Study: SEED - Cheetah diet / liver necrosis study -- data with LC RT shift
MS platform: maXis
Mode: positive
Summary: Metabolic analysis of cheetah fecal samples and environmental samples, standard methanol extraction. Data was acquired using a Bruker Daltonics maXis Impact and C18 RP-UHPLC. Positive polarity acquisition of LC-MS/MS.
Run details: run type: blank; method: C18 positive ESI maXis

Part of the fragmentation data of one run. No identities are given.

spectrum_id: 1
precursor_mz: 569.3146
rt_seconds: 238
data:
- [569.315, 999]
- [84.081, 64]
- [86.098, 51]
- [213.123, 46]
- [240.132, 37]

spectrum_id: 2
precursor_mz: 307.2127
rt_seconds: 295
data:
- [121.013, 999]
- [171.013, 687]
- [137.009, 627]
- [153.004, 359]
- [155.020, 215]
- [138.009, 160]
- [122.016, 118]
- [221.103, 90]
- [223.120, 90]
- [237.080, 87]
- [156.993, 85]
- [239.117, 79]
- [139.006, 77]
- [154.998, 75]

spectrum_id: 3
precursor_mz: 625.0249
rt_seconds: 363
data:
- [622.029, 999]
- [623.032, 188]
- [540.007, 138]
- [477.988, 47]
- [558.017, 42]

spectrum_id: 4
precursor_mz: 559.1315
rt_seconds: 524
data:
- [559.130, 999]
- [357.068, 96]
- [225.053, 59]
- [227.040, 51]
- [223.063, 44]
- [301.058, 44]
- [224.064, 42]
- [356.069, 38]
- [283.047, 37]
- [148.058, 31]
- [287.006, 29]
- [207.032, 28]
- [226.043, 27]
- [285.010, 25]

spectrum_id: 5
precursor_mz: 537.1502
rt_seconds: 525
data:
- [355.069, 999]
- [223.063, 514]
- [285.008, 388]
- [225.043, 386]
- [356.073, 363]
- [299.062, 310]
- [267.000, 290]
- [281.051, 252]
- [357.065, 244]
- [359.281, 145]
- [286.012, 120]
- [226.041, 119]
- [350.274, 117]
- [207.035, 117]

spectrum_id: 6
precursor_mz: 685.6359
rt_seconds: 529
data:
- [353.283, 999]
- [391.306, 813]
- [643.583, 763]
- [137.008, 414]
- [644.593, 347]
- [354.285, 264]
- [171.013, 261]
- [392.310, 243]
- [153.003, 235]
- [121.013, 194]
- [373.297, 182]
- [155.019, 157]
- [625.580, 150]
- [138.012, 95]

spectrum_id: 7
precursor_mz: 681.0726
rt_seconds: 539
data:
- [353.286, 999]
- [359.281, 504]
- [391.305, 298]
- [368.287, 280]
- [359.782, 223]
- [643.587, 221]
- [350.276, 133]
- [137.008, 122]
- [121.013, 114]
- [360.285, 114]
- [354.293, 109]
- [368.792, 104]
- [153.002, 103]
- [171.012, 96]

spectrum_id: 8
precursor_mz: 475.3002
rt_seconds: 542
data:
- [251.047, 999]
- [363.171, 839]
- [307.109, 740]
- [473.314, 319]
- [364.175, 239]
- [308.113, 189]
- [472.266, 172]
- [252.051, 168]
- [269.058, 156]
- [229.973, 155]
- [178.997, 146]
- [419.238, 134]
- [198.018, 132]
- [457.339, 120]

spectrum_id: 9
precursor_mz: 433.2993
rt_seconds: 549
data:
- [430.372, 999]
- [431.376, 477]
- [179.002, 467]
- [197.013, 350]
- [194.997, 294]
- [229.004, 222]
- [164.986, 185]
- [180.980, 165]
- [214.988, 148]
- [321.147, 147]
- [198.991, 138]
- [311.296, 132]
- [148.061, 122]
- [213.005, 110]

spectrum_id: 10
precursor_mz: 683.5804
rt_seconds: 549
data:
- [359.282, 999]
- [368.286, 929]
- [368.785, 604]
- [350.273, 445]
- [359.785, 438]
- [391.306, 376]
- [350.779, 336]
- [643.588, 307]
- [353.285, 303]
- [121.014, 273]
- [153.004, 257]
- [137.009, 221]
- [171.014, 195]
- [351.278, 161]

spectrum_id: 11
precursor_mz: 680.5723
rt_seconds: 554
data:
- [359.282, 999]
- [368.288, 861]
- [353.284, 646]
- [359.782, 571]
- [368.789, 386]
- [350.279, 327]
- [121.014, 213]
- [350.780, 209]
- [369.286, 193]
- [360.284, 180]
- [515.923, 165]
- [341.268, 122]
- [391.308, 119]
- [137.007, 102]

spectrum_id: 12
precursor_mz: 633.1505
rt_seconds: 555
data:
- [633.150, 999]
- [357.068, 56]
- [356.071, 46]
- [355.069, 39]
- [299.065, 38]
- [224.064, 36]
- [373.098, 34]
- [301.056, 32]
- [223.065, 29]
- [285.010, 25]
- [283.043, 23]
- [225.062, 22]
- [361.024, 19]
- [286.011, 18]

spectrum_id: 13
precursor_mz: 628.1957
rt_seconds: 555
data:
- [355.070, 999]
- [223.064, 510]
- [299.062, 379]
- [356.071, 353]
- [285.010, 249]
- [359.030, 207]
- [281.051, 189]
- [357.069, 181]
- [225.043, 171]
- [371.100, 163]
- [267.000, 129]
- [300.063, 111]
- [341.017, 108]
- [73.047, 108]

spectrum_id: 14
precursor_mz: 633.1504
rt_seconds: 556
data:
- [633.150, 999]
- [357.068, 143]
- [355.070, 87]
- [223.064, 78]
- [356.071, 58]
- [358.071, 56]
- [287.008, 53]
- [373.096, 52]
- [299.059, 50]
- [301.060, 50]
- [285.014, 47]
- [224.065, 37]
- [225.053, 35]
- [361.031, 35]

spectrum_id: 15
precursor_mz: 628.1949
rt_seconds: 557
data:
- [355.070, 999]
- [223.064, 524]
- [299.062, 466]
- [356.070, 400]
- [285.011, 399]
- [225.041, 205]
- [371.102, 193]
- [281.050, 190]
- [266.999, 190]
- [359.030, 188]
- [357.068, 142]
- [224.064, 138]
- [341.017, 122]
- [429.086, 106]

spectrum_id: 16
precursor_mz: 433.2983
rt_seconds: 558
data:
- [179.001, 999]
- [213.007, 618]
- [194.996, 570]
- [180.980, 548]
- [430.372, 504]
- [229.001, 493]
- [214.985, 420]
- [197.013, 391]
- [198.990, 343]
- [210.991, 334]
- [164.985, 322]
- [196.976, 234]
- [433.297, 170]
- [195.997, 153]

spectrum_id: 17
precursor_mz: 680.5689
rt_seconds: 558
data:
- [368.288, 999]
- [359.280, 770]
- [353.285, 754]
- [350.275, 605]
- [359.783, 488]
- [368.789, 416]
- [369.287, 277]
- [350.779, 245]
- [360.281, 244]
- [221.151, 172]
- [212.144, 160]
- [242.147, 149]
- [354.283, 121]
- [391.311, 107]

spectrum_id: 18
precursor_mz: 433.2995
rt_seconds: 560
data:
- [179.002, 999]
- [430.370, 554]
- [194.996, 528]
- [197.011, 497]
- [164.987, 435]
- [229.001, 404]
- [210.993, 402]
- [180.982, 379]
- [213.007, 336]
- [198.989, 305]
- [431.375, 235]
- [180.001, 225]
- [214.985, 218]
- [267.091, 179]

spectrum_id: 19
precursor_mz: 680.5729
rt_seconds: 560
data:
- [359.280, 999]
- [368.286, 684]
- [353.284, 675]
- [350.275, 552]
- [368.787, 432]
- [350.775, 342]
- [359.782, 332]
- [360.284, 259]
- [369.287, 213]
- [391.300, 174]
- [341.270, 163]
- [171.013, 149]
- [643.589, 134]
- [341.770, 128]

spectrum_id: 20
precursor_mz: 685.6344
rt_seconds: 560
data:
- [353.284, 999]
- [391.306, 491]
- [643.590, 483]
- [137.009, 391]
- [153.002, 335]
- [354.286, 317]
- [121.014, 315]
- [171.014, 269]
- [644.590, 201]
- [373.297, 168]
- [392.309, 121]
- [645.586, 68]
- [369.787, 65]
- [523.424, 65]

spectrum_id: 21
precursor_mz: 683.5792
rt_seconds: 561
data:
- [353.285, 999]
- [359.282, 718]
- [368.288, 586]
- [643.586, 409]
- [359.783, 378]
- [391.309, 301]
- [354.289, 296]
- [368.788, 270]
- [137.008, 264]
- [350.274, 244]
- [121.014, 242]
- [153.003, 220]
- [171.013, 193]
- [644.587, 193]

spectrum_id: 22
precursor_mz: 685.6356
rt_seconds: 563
data:
- [353.284, 999]
- [643.589, 293]
- [354.288, 272]
- [391.305, 247]
- [153.004, 223]
- [121.014, 195]
- [137.009, 181]
- [171.015, 155]
- [644.591, 122]
- [155.018, 112]
- [392.310, 98]
- [373.298, 76]
- [645.585, 50]
- [355.281, 47]

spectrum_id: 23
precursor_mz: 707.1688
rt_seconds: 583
data:
- [707.168, 999]
- [357.066, 69]
- [355.071, 68]
- [356.083, 37]
- [359.032, 37]
- [300.063, 32]
- [361.027, 31]
- [371.093, 28]
- [343.015, 28]
- [293.213, 24]
- [184.073, 23]
- [286.014, 23]
- [149.046, 20]
- [151.043, 20]

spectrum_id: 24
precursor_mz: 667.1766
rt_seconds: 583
data:
- [359.028, 999]
- [429.087, 336]
- [360.030, 320]
- [341.017, 293]
- [225.044, 286]
- [239.094, 231]
- [355.068, 230]
- [149.044, 215]
- [147.066, 199]
- [285.010, 195]
- [342.020, 172]
- [167.054, 155]
- [266.999, 147]
- [221.085, 143]

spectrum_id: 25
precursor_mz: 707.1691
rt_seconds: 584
data:
- [707.168, 999]
- [357.070, 68]
- [355.070, 43]
- [356.070, 43]
- [223.065, 36]
- [299.063, 32]
- [373.098, 27]
- [361.027, 26]
- [358.068, 24]
- [360.030, 22]
- [301.061, 21]
- [431.087, 20]
- [359.029, 19]
- [285.014, 19]

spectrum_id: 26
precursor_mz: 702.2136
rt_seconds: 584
data:
- [355.070, 999]
- [223.064, 414]
- [356.071, 375]
- [359.028, 345]
- [299.063, 339]
- [371.100, 235]
- [285.011, 227]
- [429.089, 204]
- [341.016, 202]
- [281.051, 199]
- [357.068, 189]
- [360.028, 141]
- [225.044, 130]
- [266.999, 118]

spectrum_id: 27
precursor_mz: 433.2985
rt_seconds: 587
data:
- [179.001, 999]
- [194.995, 824]
- [213.007, 599]
- [229.002, 592]
- [197.011, 544]
- [164.985, 459]
- [180.981, 390]
- [210.992, 346]
- [214.985, 310]
- [198.992, 264]
- [180.001, 244]
- [230.003, 196]
- [195.995, 193]
- [196.975, 190]

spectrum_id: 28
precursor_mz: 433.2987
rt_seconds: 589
data:
- [179.001, 999]
- [194.996, 932]
- [229.001, 764]
- [213.006, 657]
- [197.012, 653]
- [180.982, 627]
- [164.986, 532]
- [214.986, 415]
- [198.991, 409]
- [210.991, 298]
- [195.995, 232]
- [267.089, 225]
- [249.079, 207]
- [180.001, 191]

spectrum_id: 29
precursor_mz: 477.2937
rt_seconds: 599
data:
- [253.043, 999]
- [309.104, 736]
- [365.168, 397]
- [254.045, 180]
- [137.008, 138]
- [223.117, 136]
- [310.108, 117]
- [475.326, 113]
- [271.050, 100]
- [147.115, 96]
- [121.013, 87]
- [461.265, 86]
- [171.013, 85]
- [140.069, 80]

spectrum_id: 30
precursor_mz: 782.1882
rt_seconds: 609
data:
- [782.191, 999]
- [357.068, 249]
- [140.068, 180]
- [355.067, 103]
- [148.063, 84]
- [223.059, 83]
- [358.070, 81]

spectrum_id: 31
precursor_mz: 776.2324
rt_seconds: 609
data:
- [355.071, 999]
- [223.064, 491]
- [356.068, 370]
- [359.029, 364]
- [299.063, 350]
- [371.103, 340]
- [429.087, 222]
- [357.066, 172]
- [281.050, 139]
- [372.103, 139]
- [360.028, 135]
- [297.083, 133]
- [430.091, 122]
- [341.020, 119]

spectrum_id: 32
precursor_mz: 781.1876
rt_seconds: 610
data:
- [781.188, 999]
- [357.067, 156]
- [356.069, 152]
- [355.070, 100]
- [299.065, 80]
- [431.088, 62]
- [223.065, 54]
- [373.098, 53]
- [301.057, 46]
- [360.030, 45]
- [361.023, 42]
- [358.069, 42]
- [359.028, 41]
- [371.100, 40]

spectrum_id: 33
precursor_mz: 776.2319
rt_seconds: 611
data:
- [355.071, 999]
- [356.071, 400]
- [299.062, 385]
- [371.102, 312]
- [359.029, 293]
- [223.064, 288]
- [429.089, 248]
- [341.020, 198]
- [281.051, 178]
- [285.009, 164]
- [357.068, 140]
- [373.097, 114]
- [297.082, 106]
- [149.045, 104]

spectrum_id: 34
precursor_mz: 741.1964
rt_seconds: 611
data:
- [299.061, 999]
- [281.052, 573]
- [359.028, 561]
- [415.036, 362]
- [149.046, 358]
- [341.017, 337]
- [300.064, 322]
- [239.096, 300]
- [147.066, 235]
- [355.070, 219]
- [225.043, 209]
- [360.029, 187]
- [167.054, 184]
- [344.976, 169]

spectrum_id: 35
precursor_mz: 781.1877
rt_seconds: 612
data:
- [781.187, 999]
- [357.067, 170]
- [355.069, 161]
- [356.072, 133]
- [223.063, 88]
- [299.061, 87]
- [373.100, 56]
- [301.061, 56]
- [359.029, 50]
- [300.063, 48]
- [343.019, 46]
- [361.027, 45]
- [358.066, 45]
- [281.053, 40]

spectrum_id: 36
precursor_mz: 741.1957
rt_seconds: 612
data:
- [299.062, 999]
- [281.051, 547]
- [359.029, 468]
- [149.045, 396]
- [341.017, 284]
- [300.061, 269]
- [239.095, 252]
- [415.037, 248]
- [167.056, 233]
- [147.067, 200]
- [355.072, 190]
- [225.044, 180]
- [221.084, 165]
- [344.977, 160]

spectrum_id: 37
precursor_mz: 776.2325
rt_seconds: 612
data:
- [355.070, 999]
- [299.062, 383]
- [371.102, 343]
- [356.070, 339]
- [223.063, 329]
- [359.028, 306]
- [429.087, 213]
- [357.069, 212]
- [341.018, 174]
- [285.010, 158]
- [281.053, 131]
- [372.100, 122]
- [267.000, 113]
- [300.063, 107]

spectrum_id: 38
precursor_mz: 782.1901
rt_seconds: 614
data:
- [782.188, 999]
- [357.071, 172]
- [355.069, 89]
- [373.104, 86]
- [356.071, 85]
- [299.060, 81]
- [300.061, 71]
- [358.069, 63]
- [372.101, 57]
- [301.059, 56]
- [224.065, 55]
- [360.031, 52]
- [361.031, 52]
- [431.086, 51]

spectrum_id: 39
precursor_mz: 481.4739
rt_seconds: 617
data:
- [226.217, 999]
- [282.279, 977]
- [310.313, 307]
- [283.283, 278]
- [198.184, 206]
- [225.233, 163]
- [227.219, 132]
- [281.293, 121]
- [243.243, 112]
- [299.307, 90]
- [228.224, 83]
- [254.246, 80]
- [170.043, 55]
- [148.061, 41]

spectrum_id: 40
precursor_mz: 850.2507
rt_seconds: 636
data:
- [355.069, 999]
- [371.099, 524]
- [356.069, 374]
- [359.029, 343]
- [299.062, 325]
- [429.085, 254]
- [357.068, 246]
- [223.064, 225]
- [341.020, 217]
- [445.122, 194]
- [285.011, 174]
- [281.050, 131]
- [360.030, 129]
- [431.085, 114]

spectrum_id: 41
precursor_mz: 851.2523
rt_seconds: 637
data:
- [355.071, 999]
- [371.100, 463]
- [356.070, 408]
- [299.062, 349]
- [429.087, 281]
- [357.068, 278]
- [359.030, 241]
- [223.064, 196]
- [285.010, 177]
- [341.019, 162]
- [372.103, 137]
- [445.119, 135]
- [281.050, 122]
- [360.030, 102]

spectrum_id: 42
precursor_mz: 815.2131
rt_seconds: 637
data:
- [355.070, 999]
- [299.061, 657]
- [239.095, 303]
- [285.011, 275]
- [221.086, 272]
- [356.071, 272]
- [359.029, 244]
- [281.050, 244]
- [415.037, 180]
- [225.041, 174]
- [357.068, 163]
- [167.056, 139]
- [149.045, 137]
- [147.065, 126]

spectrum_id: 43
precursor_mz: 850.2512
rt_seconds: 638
data:
- [355.070, 999]
- [356.071, 339]
- [371.101, 296]
- [299.062, 279]
- [359.028, 257]
- [223.063, 226]
- [357.069, 208]
- [429.090, 196]
- [281.051, 178]
- [285.010, 162]
- [341.019, 123]
- [372.101, 114]
- [267.000, 86]
- [445.120, 86]

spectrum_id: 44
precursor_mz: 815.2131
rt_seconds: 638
data:
- [355.070, 999]
- [239.095, 405]
- [299.061, 375]
- [356.069, 328]
- [359.030, 293]
- [281.052, 270]
- [221.084, 244]
- [149.045, 196]
- [415.038, 186]
- [300.064, 183]
- [357.066, 171]
- [225.043, 166]
- [285.011, 166]
- [341.018, 117]

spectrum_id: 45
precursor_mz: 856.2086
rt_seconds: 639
data:
- [856.207, 999]
- [357.068, 542]
- [355.069, 391]
- [356.071, 387]
- [358.068, 214]
- [359.030, 197]
- [373.098, 197]
- [299.060, 174]
- [360.028, 167]
- [301.060, 166]
- [371.102, 161]
- [361.023, 156]
- [281.052, 149]
- [223.064, 148]

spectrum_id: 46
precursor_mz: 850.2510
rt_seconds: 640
data:
- [355.070, 999]
- [371.102, 395]
- [356.070, 333]
- [299.061, 292]
- [429.090, 233]
- [359.027, 226]
- [357.068, 222]
- [223.064, 187]
- [285.009, 183]
- [281.051, 154]
- [341.018, 125]
- [372.102, 91]
- [267.000, 86]
- [297.084, 84]

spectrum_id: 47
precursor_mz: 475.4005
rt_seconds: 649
data:
- [137.008, 999]
- [171.014, 924]
- [153.004, 874]
- [251.048, 825]
- [121.014, 795]
- [155.018, 291]
- [307.111, 284]
- [140.069, 209]
- [473.347, 183]
- [253.042, 181]
- [154.004, 170]
- [172.016, 103]
- [252.049, 100]
- [122.014, 82]

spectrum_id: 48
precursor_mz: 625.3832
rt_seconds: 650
data:
- [622.029, 999]
- [623.032, 250]
- [540.007, 110]
- [477.989, 46]
- [558.018, 43]

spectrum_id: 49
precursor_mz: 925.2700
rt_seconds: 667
data:
- [355.070, 999]
- [371.101, 487]
- [356.071, 330]
- [429.089, 329]
- [359.029, 276]
- [299.063, 250]
- [357.069, 215]
- [223.065, 196]
- [341.020, 188]
- [445.121, 181]
- [372.102, 179]
- [430.091, 148]
- [922.010, 129]
- [431.087, 126]

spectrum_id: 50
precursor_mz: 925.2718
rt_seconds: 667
data:
- [355.070, 999]
- [371.101, 395]
- [356.070, 332]
- [429.088, 313]
- [299.063, 279]
- [359.030, 257]
- [223.063, 176]
- [357.067, 170]
- [281.051, 158]
- [341.019, 144]
- [445.121, 137]
- [372.101, 133]
- [430.087, 120]
- [285.011, 101]

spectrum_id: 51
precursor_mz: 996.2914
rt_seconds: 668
data:
- [355.070, 999]
- [429.086, 579]
- [371.101, 536]
- [90.055, 535]
- [430.088, 297]
- [356.072, 250]
- [341.019, 235]
- [359.029, 210]
- [357.071, 200]
- [445.116, 191]
- [372.100, 158]
- [360.028, 144]
- [281.050, 135]
- [299.061, 134]

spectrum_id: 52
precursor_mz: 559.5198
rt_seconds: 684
data:
- [559.517, 999]
- [557.500, 330]

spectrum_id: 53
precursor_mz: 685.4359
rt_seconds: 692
data:
- [685.436, 999]
- [683.525, 5]

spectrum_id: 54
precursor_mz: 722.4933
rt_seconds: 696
data:
- [685.435, 999]
- [686.444, 363]
- [495.268, 235]
- [607.389, 201]
- [551.321, 163]
- [608.389, 137]
- [663.452, 101]
- [552.331, 75]
- [664.454, 75]
- [496.278, 71]
- [117.960, 59]
- [140.068, 43]

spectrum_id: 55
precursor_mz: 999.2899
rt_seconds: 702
data:
- [355.070, 999]
- [371.104, 518]
- [429.091, 320]
- [359.030, 319]
- [299.063, 261]
- [356.072, 256]
- [357.070, 245]
- [445.119, 197]
- [223.064, 195]
- [372.101, 180]
- [281.054, 157]
- [285.011, 147]
- [341.018, 146]
- [360.030, 139]

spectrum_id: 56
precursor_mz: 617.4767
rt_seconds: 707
data:
- [559.516, 999]
- [560.523, 470]
- [540.005, 361]
- [615.575, 122]
- [475.995, 102]
- [477.996, 93]
- [558.016, 88]
- [393.969, 82]
- [561.518, 63]
- [413.977, 54]
- [331.955, 52]
- [415.976, 47]

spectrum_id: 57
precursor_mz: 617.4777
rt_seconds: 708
data:
- [559.519, 999]
- [540.008, 310]
- [560.523, 277]
- [477.990, 140]
- [558.016, 130]
- [615.580, 124]
- [475.998, 108]
- [455.991, 83]
- [393.968, 77]
- [561.529, 57]
- [331.955, 56]
- [413.974, 46]
